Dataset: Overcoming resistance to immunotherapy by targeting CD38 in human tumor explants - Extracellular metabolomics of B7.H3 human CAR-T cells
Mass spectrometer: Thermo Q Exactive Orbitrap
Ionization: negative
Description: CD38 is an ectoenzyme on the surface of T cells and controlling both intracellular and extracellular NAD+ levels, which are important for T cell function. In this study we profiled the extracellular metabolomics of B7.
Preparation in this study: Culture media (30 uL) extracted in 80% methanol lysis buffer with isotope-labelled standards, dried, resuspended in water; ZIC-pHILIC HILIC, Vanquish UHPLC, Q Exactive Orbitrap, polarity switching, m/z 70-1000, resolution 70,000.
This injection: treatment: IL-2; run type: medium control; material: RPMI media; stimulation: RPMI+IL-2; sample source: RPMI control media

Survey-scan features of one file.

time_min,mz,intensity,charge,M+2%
13.03,238.967,2.7e5,-,-
13.03,169.014,2.3e5,-,-
13.03,396.047,2.0e5,-,-
13.05,298.913,3.5e5,-,-
13.05,162.960,3.1e5,-,-
13.13,220.936,2.0e5,-,-
13.13,408.047,2.0e5,-,-
13.15,409.043,7.4e5,1,-
13.15,477.069,3.6e5,1,-
13.17,381.031,6.3e5,1,-
13.17,228.931,1.9e5,-,-
13.21,336.898,4.7e5,-,-
13.21,115.999,2.3e5,-,-
13.21,328.925,2.3e5,-,-
13.21,233.030,2.3e5,-,-
13.28,240.053,4.6e5,-,-
13.30,96.969,2.3e6,-,-
13.30,174.947,4.7e5,-,-
13.30,272.883,3.6e5,-,-
13.30,485.198,3.1e5,1,-
13.30,149.027,2.5e5,-,-
13.30,94.993,2.4e5,-,-
13.32,323.146,4.2e5,1,-
13.32,292.891,2.4e5,-,-
13.34,231.014,5.6e5,1,-
13.34,159.030,4.9e5,-,-
13.34,239.016,3.1e5,-,-
13.36,321.046,2.4e5,-,-
13.42,145.091,2.0e5,-,-
13.42,123.902,1.9e5,-,-
13.44,245.030,3.2e5,-,-
13.44,204.999,2.5e5,-,-
13.44,257.924,2.1e5,-,-
13.46,113.024,8.9e5,-,-
13.50,161.009,3.3e5,-,-
13.52,313.185,1.9e6,-,-
13.52,298.056,3.8e5,1,-
13.52,265.056,3.5e5,-,-
13.52,291.054,2.9e5,-,-
13.54,347.025,2.2e6,1,5
13.54,140.983,3.5e5,-,-
13.56,142.998,9.7e5,1,-
13.56,124.988,4.8e5,-,-
13.58,153.112,1.9e6,-,-
13.58,185.090,7.3e5,-,-
13.58,145.093,2.8e5,-,-
13.58,314.189,2.6e5,-,-
13.58,203.088,2.1e5,-,-
13.58,147.102,2.0e5,-,-
13.60,130.087,1.1e6,-,-
13.60,129.019,8.6e5,-,-
13.60,146.095,3.7e5,-,-
13.69,217.035,3.5e5,-,-
13.69,233.030,2.9e5,-,-
13.71,276.931,4.0e5,-,-
13.71,427.053,3.8e5,1,-
13.71,145.014,3.3e5,-,-
13.71,195.905,2.8e5,-,-
13.73,127.003,1.6e6,1,-
13.77,194.905,1.5e6,-,-
13.77,96.977,6.4e5,-,-
13.77,341.192,5.4e5,1,-
13.77,115.003,3.7e5,-,-
13.77,235.953,2.3e5,-,-
13.77,313.930,2.2e5,-,-
13.77,406.902,2.1e5,1,-
13.79,116.928,5.1e5,-,-
13.79,94.993,2.7e5,-,-
13.79,301.050,2.5e5,1,-
13.79,310.902,2.1e5,-,-
13.81,235.078,5.8e5,-,-
13.83,117.019,3.2e5,-,-
13.83,293.063,2.9e5,-,-
13.85,391.179,6.3e5,-,-
13.89,76.970,1.2e6,-,-
13.89,95.980,9.3e5,-,-
13.89,126.056,6.4e5,1,-
13.89,373.066,2.2e5,-,-
13.93,385.172,5.5e5,-,-
13.93,239.140,2.3e5,-,-
13.95,739.404,2.9e5,-,-
13.95,355.055,2.0e5,-,-
13.97,173.096,1.8e6,-,-
13.97,445.192,2.9e5,-,-
13.98,173.078,3.0e5,-,-
13.98,173.091,2.8e5,-,-
14.00,96.977,6.8e5,-,-
14.00,173.116,4.3e5,-,-
14.00,131.077,4.2e5,1,-
14.00,251.093,4.2e5,-,-
14.00,173.166,3.4e5,-,-
14.02,891.535,4.8e5,1,-
14.02,213.084,2.5e5,-,-
14.04,178.059,1.4e6,-,-
14.04,717.423,1.1e6,1,-
14.04,370.202,8.0e5,-,-
14.04,113.024,7.8e5,-,-
14.04,531.335,5.0e5,-,-
14.04,169.098,4.6e5,-,-
14.04,211.060,4.0e5,-,-
14.04,557.304,3.8e5,-,-
14.04,619.306,3.8e5,-,-
14.04,383.192,3.0e5,-,-
14.04,271.080,3.0e5,-,-
14.04,77.274,2.8e5,-,-
14.04,77.272,2.2e5,-,-
14.06,869.554,1.0e6,1,13
14.06,138.093,4.2e5,-,-
14.06,209.081,2.9e5,-,-
14.06,357.224,2.1e5,-,-
14.06,583.328,2.1e5,-,-
14.06,112.088,2.1e5,-,-
14.08,543.310,9.3e5,1,-
14.08,173.131,2.7e5,-,-
14.08,433.174,2.0e5,-,-
14.10,173.164,4.6e5,-,-
14.12,173.112,2.0e6,-,-
14.12,132.079,4.4e5,-,-
14.12,347.069,3.7e5,-,-
14.12,197.958,2.8e5,-,-
14.14,154.062,7.0e5,-,-
14.14,173.044,4.5e5,-,-
14.14,705.449,2.9e5,-,-
14.16,80.965,2.3e5,-,-
14.23,565.292,8.1e5,1,-
14.23,581.264,2.4e5,-,-
14.25,94.993,3.7e5,-,-
14.27,105.019,2.5e5,-,-
14.29,174.954,7.0e5,-,-
14.29,164.056,3.8e5,-,-
14.29,156.944,2.2e5,-,-
14.29,281.150,1.9e5,-,-
14.31,155.947,3.3e5,-,-
14.33,391.179,7.0e5,1,-
14.33,94.993,3.7e5,-,-
14.35,173.957,1.0e6,1,-
14.35,235.078,6.8e5,1,-
14.37,116.071,4.2e5,-,-
14.39,232.924,1.8e6,-,-
14.39,313.930,4.0e5,-,-
14.39,235.953,3.5e5,-,-
14.39,233.924,2.8e5,-,-
14.43,301.050,2.9e5,-,-
14.45,208.934,6.1e5,-,-
14.45,232.976,2.8e5,-,-
14.45,286.911,2.8e5,-,-
14.45,210.931,2.8e5,-,-
14.45,259.009,2.1e5,-,-
14.45,83.014,2.1e5,-,-
14.47,187.120,1.0e6,1,-
14.55,347.025,1.3e6,1,3
14.55,96.969,1.1e6,-,-
14.55,272.992,3.3e5,-,-
14.55,216.999,2.7e5,-,-
14.60,333.046,2.8e5,1,-
14.62,390.981,2.6e5,1,-
14.64,313.004,2.2e5,-,-
14.66,130.087,9.8e5,-,-
14.66,196.976,2.7e5,-,-
14.66,164.984,2.1e5,-,-
14.68,94.993,3.6e5,-,-
14.68,242.961,3.0e5,-,-
14.70,116.928,2.2e6,-,-
14.70,196.903,6.7e5,-,-
14.70,294.993,2.0e5,-,-
14.72,192.911,8.5e5,-,-
14.74,435.045,8.7e5,1,-
14.74,274.880,5.3e5,-,-
14.74,351.860,3.1e5,-,-
14.76,273.882,1.3e6,-,-
14.76,117.928,2.7e5,-,-
14.76,428.838,2.3e5,1,43
14.80,350.860,1.2e6,-,-
14.82,135.945,8.3e5,-,-
14.82,270.888,3.4e5,-,-
14.82,196.910,2.3e5,-,-
14.90,149.009,8.2e5,-,-
14.92,94.993,3.6e5,-,-
14.92,257.924,2.3e5,-,-
14.94,118.998,2.5e5,-,-
15.02,114.933,2.2e5,-,-
15.11,94.993,3.9e5,-,-
15.21,299.062,2.1e5,-,-
15.25,100.985,1.7e6,-,-
15.29,101.024,2.0e6,-,-
15.29,292.891,4.5e5,-,-
15.29,370.869,2.2e5,-,-
15.35,184.000,4.6e5,-,-
15.35,396.865,2.6e5,1,-
15.35,372.971,2.3e5,-,-
15.39,96.969,9.3e5,-,-
15.39,198.954,8.9e5,-,-
15.41,94.993,4.3e5,-,-
15.43,260.873,3.7e5,-,-
15.45,238.891,1.5e6,-,-
15.47,310.902,4.8e5,-,-
15.47,194.939,2.2e5,-,-
15.49,336.898,7.6e5,-,-
15.49,252.924,3.0e5,-,-
15.49,174.947,2.6e5,-,-
